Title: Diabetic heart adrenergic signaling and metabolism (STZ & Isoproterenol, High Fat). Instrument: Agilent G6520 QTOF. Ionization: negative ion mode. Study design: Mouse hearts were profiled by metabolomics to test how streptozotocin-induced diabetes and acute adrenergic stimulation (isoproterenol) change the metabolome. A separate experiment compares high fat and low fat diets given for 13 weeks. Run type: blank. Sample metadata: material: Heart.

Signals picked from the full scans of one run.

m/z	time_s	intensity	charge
313.910	1329	8.9e2	-
959.971	1329	6.4e2	-
412.825	1329	5.8e2	-
280.904	1330	5.3e2	-
297.823	1331	7.6e2	-
330.860	1331	6.5e2	-
1010.001	1331	5.9e2	-
197.959	1331	5.8e2	-
489.280	1332	7.6e2	-
463.276	1332	5.2e2	-
276.934	1333	6.5e2	-
451.953	1333	5.1e2	-
352.861	1334	8.8e2	-
197.955	1334	6.5e2	-
247.048	1334	5.9e2	-
129.021	1336	8.9e2	-
134.036	1336	8.7e2	-
411.082	1336	7.1e2	-
528.925	1336	6.8e2	-
408.281	1336	5.9e2	-
462.267	1336	5.9e2	-
300.015	1337	1.3e3	-
764.050	1337	9.8e2	-
330.918	1337	9.3e2	-
534.946	1337	5.5e2	-
455.969	1337	5.5e2	-
179.028	1337	5.2e2	-
120.038	1340	7.8e2	-
174.059	1341	6.9e2	-
463.269	1341	6.7e2	-
390.258	1341	6.6e2	-
116.952	1343	1.3e3	-
235.924	1344	7.1e2	-
313.905	1345	6.0e2	-
289.911	1346	8.4e2	-
198.903	1346	6.3e2	-
132.931	1346	6.0e2	-
316.884	1347	6.4e2	-
412.830	1347	6.1e2	-
276.928	1347	5.8e2	-
